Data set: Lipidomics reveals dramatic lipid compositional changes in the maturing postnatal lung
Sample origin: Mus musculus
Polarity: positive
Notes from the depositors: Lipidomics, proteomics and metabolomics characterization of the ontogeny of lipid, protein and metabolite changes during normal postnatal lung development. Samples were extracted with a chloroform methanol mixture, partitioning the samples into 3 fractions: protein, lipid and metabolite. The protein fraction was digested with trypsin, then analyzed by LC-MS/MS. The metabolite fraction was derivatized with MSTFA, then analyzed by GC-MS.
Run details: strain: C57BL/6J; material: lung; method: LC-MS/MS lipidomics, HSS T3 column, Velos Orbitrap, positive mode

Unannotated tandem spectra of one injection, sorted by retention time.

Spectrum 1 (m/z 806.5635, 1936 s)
183.998:999 422.368:27 503.225:58 504.241:72 520.459:27 521.432:28 522.446:42 551.367:27 568.455:139 603.725:32 606.450:31 607.834:30 619.591:45 621.497:303 623.512:33 644.667:63 665.550:84 682.702:26 745.846:30 746.598:47 747.499:366 748.527:114 756.472:42 763.465:42 770.543:32 776.685:31 788.693:173 789.647:31

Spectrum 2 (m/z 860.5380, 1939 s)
184.119:141 459.175:203 469.302:64 483.219:198 509.244:157 524.211:158 579.336:91 653.671:123 675.506:999 694.590:107 702.686:64 713.726:90 719.563:138 720.403:76 741.384:61 773.440:638 775.364:83 776.231:71 786.500:328 787.540:96 800.538:156 801.415:540 816.363:85 817.520:112 824.595:260 828.475:93 830.514:231 842.574:474

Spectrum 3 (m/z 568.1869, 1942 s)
91.978:47 103.098:46 104.106:487 105.110:120 111.861:55 142.861:52 184.072:999 185.076:219 188.016:58 213.966:54 237.078:73 549.409:84 550.410:73

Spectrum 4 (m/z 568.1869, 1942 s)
163.082:17 181.038:13 184.055:73 185.126:19 281.008:13 355.027:22 371.059:327 371.750:18 445.083:11 503.221:30 518.037:14 519.108:999 523.453:13 549.464:378 550.399:143 551.397:42

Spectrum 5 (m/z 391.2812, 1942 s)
71.092:125 85.065:13 113.065:294 148.978:989 166.968:200 232.996:29 261.081:171 279.074:999 279.868:18 289.085:31 373.207:32 374.152:28

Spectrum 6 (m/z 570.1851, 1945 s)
183.901:51 186.083:71 196.083:44 235.111:84 237.235:47 267.205:46 285.225:463 286.186:506 331.181:50 371.072:197 372.995:263 373.885:48 394.182:71 442.853:59 478.294:54 484.152:56 494.258:60 498.506:66 499.416:62 510.432:151 511.438:63 512.465:75 520.094:125 521.159:999 525.430:106 552.397:420 553.335:675 555.107:55

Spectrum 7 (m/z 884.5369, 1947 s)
184.039:200 385.333:95 478.416:73 505.191:109 506.191:130 550.309:74 576.952:130 600.455:101 624.580:198 683.622:101 699.517:308 721.490:83 723.500:72 744.202:124 779.693:129 782.141:80 797.482:683 798.441:144 799.783:116 810.708:164 816.367:88 821.829:110 824.608:129 826.450:167 840.570:120 842.368:171 848.649:999 866.556:798

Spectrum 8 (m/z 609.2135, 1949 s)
193.142:131 267.104:191 268.321:73 281.020:112 295.281:84 336.091:114 355.052:999 435.231:78 447.157:100 471.562:137 475.133:111 515.715:106 527.129:92 533.489:96 545.646:102 546.666:89 549.336:131 550.341:82 551.372:189 557.202:137 564.567:105 573.532:103 574.553:74 588.341:139 590.675:342 591.587:577 592.546:179 593.343:88

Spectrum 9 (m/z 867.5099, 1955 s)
311.231:44 381.287:25 383.240:23 385.240:999 386.228:48 409.446:28 479.501:42 480.279:32 481.297:35 483.315:115 506.258:42 507.298:66 508.279:69 509.372:42 609.484:26 621.651:66 677.444:24 682.591:166 695.595:231 713.518:67 751.544:23 769.725:78 775.475:65 782.580:96 808.653:62 811.706:50 849.541:504 850.631:35

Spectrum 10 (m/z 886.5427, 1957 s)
341.352:105 483.247:999 485.250:398 501.318:66 509.162:516 511.294:458 603.557:52 626.526:128 628.277:48 648.326:63 649.339:48 670.488:51 692.349:70 701.610:338 746.512:96 748.609:51 784.484:125 799.729:107 813.264:350 814.040:71 826.606:124 827.510:289 828.448:50 842.831:88 850.603:85 864.394:105 868.527:188 869.406:106

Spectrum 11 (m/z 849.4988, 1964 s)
199.136:28 213.142:27 237.270:28 293.245:149 309.131:26 311.274:97 383.313:36 385.272:999 386.223:25 387.270:37 465.269:81 478.425:27 521.175:40 575.572:28 621.506:40 649.023:50 664.788:44 677.650:39 695.532:125 708.619:32 733.375:43 757.579:48 775.587:78 790.625:37 793.743:46 813.595:29 831.528:400 832.541:32

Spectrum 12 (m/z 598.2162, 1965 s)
283.057:18 297.187:17 298.930:15 356.982:32 370.993:116 372.138:75 373.025:300 416.828:17 482.525:10 505.066:52 512.952:13 517.525:17 520.128:64 521.132:999 522.100:12 535.436:14 538.395:14 539.279:14 540.388:24 553.375:13 562.460:11 580.517:46 581.441:47
